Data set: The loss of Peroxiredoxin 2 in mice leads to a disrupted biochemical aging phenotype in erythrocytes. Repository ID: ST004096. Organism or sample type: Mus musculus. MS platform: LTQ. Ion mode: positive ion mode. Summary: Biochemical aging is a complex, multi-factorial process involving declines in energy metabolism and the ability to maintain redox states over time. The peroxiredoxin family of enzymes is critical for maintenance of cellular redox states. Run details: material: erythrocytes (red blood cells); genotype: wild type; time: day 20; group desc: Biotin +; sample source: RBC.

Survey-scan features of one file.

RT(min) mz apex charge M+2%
4.84 763.4 2.0e5 - -
4.84 627.4 1.9e5 - -
4.84 642.7 1.0e5 - -
4.84 751.3 9.9e4 - -
4.84 637.6 4.1e5 - -
4.84 645.0 4.1e5 - -
4.84 645.9 2.8e5 - -
4.84 779.3 2.4e5 1 -
4.84 556.4 2.3e5 - -
4.84 771.1 2.1e5 1 -
4.84 562.4 2.0e5 1 -
4.84 550.3 1.9e5 - -
4.84 643.6 1.5e5 - -
4.84 770.2 1.5e5 - -
4.84 555.6 1.5e5 - -
4.84 647.6 1.4e5 1 -
4.84 766.8 1.3e5 - -
4.84 758.1 1.1e5 - -
4.84 788.1 9.6e4 - -
4.84 650.3 9.4e4 - -
4.85 667.1 2.7e5 - -
4.85 660.5 2.5e5 - -
4.85 789.8 1.9e5 - -
4.85 581.8 1.9e5 - -
4.85 661.3 1.8e5 1 -
4.85 796.8 1.6e5 - -
4.85 653.0 1.6e5 - -
4.85 580.7 1.5e5 - -
4.85 574.9 1.5e5 - -
4.85 649.6 1.4e5 - -
4.85 574.3 1.3e5 - -
4.85 663.3 9.5e4 - -
4.86 674.4 3.0e5 - -
4.86 668.6 2.3e5 - -
4.86 689.1 2.1e5 1 -
4.86 594.0 2.0e5 1 -
4.86 588.2 1.9e5 - -
4.86 587.6 1.8e5 - -
4.86 814.4 1.5e5 1 -
4.86 587.0 1.5e5 - -
4.86 664.3 1.3e5 1 -
4.86 805.6 1.2e5 - -
4.86 652.2 1.2e5 - -
4.86 570.0 1.1e5 1 -
4.86 671.5 9.9e4 - -
4.86 593.3 2.0e5 - -
4.86 605.9 1.9e5 - -
4.86 599.4 1.9e5 - -
4.86 696.3 1.8e5 - -
4.86 600.3 1.7e5 - -
4.86 601.3 1.3e5 - -
4.86 686.0 1.2e5 - -
4.86 711.2 1.2e5 1 -
4.86 606.4 1.2e5 - -
4.86 682.4 1.1e5 - -
4.86 591.4 1.1e5 - -
4.86 611.8 1.1e5 - -
4.86 703.7 1.0e5 - -
4.87 618.9 1.7e5 - -
4.87 625.7 1.3e5 1 -
4.87 718.4 1.1e5 - -
4.88 290.3 2.5e5 1 -
4.90 186.2 6.0e5 1 -
4.90 826.6 1.5e5 1 -
4.90 811.0 1.4e5 1 -
4.90 418.2 1.3e5 - -
4.92 225.2 1.4e5 - -
4.94 288.3 2.1e5 1 -
4.94 344.3 1.6e5 - -
4.96 347.0 1.8e5 - -
4.96 346.0 1.4e5 - -
4.96 244.3 1.0e5 - -
4.99 811.0 1.5e5 - -
4.99 411.3 1.0e5 - -
5.01 464.1 9.5e4 1 27
5.04 248.0 2.4e5 1 22
5.04 332.3 1.5e5 1 -
5.04 231.1 1.2e5 - -
5.04 292.0 5.9e5 1 -
5.04 297.2 2.6e5 1 -
5.05 690.4 9.8e4 1 -
5.06 300.1 4.1e5 1 -
5.06 232.0 3.6e5 1 -
5.06 263.9 2.3e5 1 -
5.06 269.2 1.7e5 1 14
5.07 215.2 1.3e5 - -
5.08 411.5 1.2e5 - -
5.08 302.3 7.1e5 1 -
5.08 254.1 1.2e5 - -
5.08 286.0 1.0e5 - -
5.08 291.2 1.0e5 - -
5.09 446.2 1.0e5 - -
5.10 431.9 3.7e6 1 4
5.10 437.2 6.6e5 1 5
5.10 474.0 3.0e5 1 9
5.10 845.7 1.4e5 - -
5.10 810.9 3.5e5 - -
5.10 826.3 2.5e5 - -
5.10 394.4 1.4e5 - -
5.10 411.2 1.3e5 - -
5.10 824.6 1.2e5 1 -
5.10 454.0 1.1e5 - -
5.10 805.0 1.0e5 1 -
5.11 400.3 1.4e6 1 9
5.11 234.0 1.2e5 - -
5.11 239.2 1.2e5 - -
5.11 217.1 9.4e4 - -
5.12 426.4 6.8e5 1 -
5.12 417.1 4.6e5 - -
5.12 419.1 3.1e5 - -
5.12 416.0 2.2e5 - -
5.12 251.1 9.6e4 - -
5.14 262.0 3.9e6 1 3
5.14 245.0 1.7e6 - -
5.14 267.2 9.6e5 1 5
5.14 261.4 5.1e5 - -
5.14 510.6 2.9e5 - -
5.14 684.7 1.7e5 - -
5.15 430.4 1.8e5 - -
5.15 362.1 1.2e5 1 -
5.15 216.1 9.6e4 - -
5.15 431.4 9.5e4 - -
5.15 403.9 2.0e5 1 15
5.15 412.0 1.2e5 - -
5.15 387.3 9.9e4 - -
5.16 277.9 4.8e6 1 2
5.16 762.3 5.0e5 1 -
5.16 428.4 4.1e5 - -
5.16 537.3 1.8e5 1 -
5.16 319.4 1.3e5 - -
5.16 536.6 1.3e5 - -
5.16 676.6 9.3e4 1 22
5.17 246.0 5.1e6 1 2
5.17 229.1 2.1e6 1 2
5.17 283.2 1.5e6 1 3
5.17 277.3 9.1e5 - -
5.17 251.2 4.8e5 1 -
5.17 542.6 2.7e5 - -
5.17 764.3 1.6e5 1 -
5.17 260.0 1.4e5 - -
5.17 825.9 1.2e5 - -
5.17 794.3 1.4e5 1 25
5.18 732.4 3.1e5 1 16
5.18 336.1 1.5e5 - -
5.18 354.2 1.4e7 1 3
5.18 359.3 6.0e6 1 4
5.18 336.9 1.0e6 1 5
5.19 375.3 6.2e5 1 -
5.19 417.3 3.0e5 - -
5.19 384.2 2.2e5 1 -
5.19 389.4 1.9e5 1 -
5.20 324.4 2.2e7 1 3
5.20 647.1 3.5e6 1 9
5.20 323.6 3.0e6 - -
5.20 346.3 2.2e6 1 4
5.20 646.3 6.7e5 - -
5.20 340.9 6.2e5 1 -
5.20 377.4 3.1e5 1 -
5.20 668.3 2.4e5 - -
5.20 739.9 2.1e5 - -
5.20 780.0 1.4e5 - -
5.20 836.4 1.1e5 1 -
5.20 431.3 1.0e5 - -
5.20 746.3 1.5e6 1 20
5.20 669.3 1.2e6 1 17
5.20 322.3 3.2e5 - -
5.20 345.2 2.3e5 - -
5.20 778.4 1.5e5 - -
5.20 321.4 1.1e5 - -
5.20 779.0 1.1e5 - -
5.20 667.2 1.0e5 - -
5.20 339.6 9.8e4 - -
5.20 382.2 9.6e4 - -
5.20 768.4 9.3e4 - -
5.21 382.9 2.7e5 - -
5.21 790.3 9.8e4 - -
5.22 760.3 2.3e5 1 15
5.23 811.0 2.8e5 - -
5.23 660.3 1.3e5 1 -
5.24 367.3 1.2e5 - -
5.24 260.1 4.0e5 1 -
5.24 291.9 2.8e5 - -
5.24 243.1 2.1e5 - -
5.24 297.2 1.8e5 1 -
5.24 258.1 1.5e5 - -
5.24 358.1 9.9e4 - -
5.25 774.3 2.6e5 1 22
5.25 805.3 2.4e5 1 -
5.25 394.5 1.8e5 - -
5.25 826.8 1.6e5 - -
5.25 836.0 1.1e5 - -
5.25 806.8 9.7e4 - -
5.26 439.3 1.2e5 - -
5.26 423.1 3.9e5 1 19
5.26 435.1 2.2e5 - -
5.26 445.4 1.4e5 1 -
5.26 272.1 1.2e5 - -
5.26 862.3 1.0e5 - -
5.27 441.3 2.9e5 1 -
5.28 329.9 7.1e5 1 -
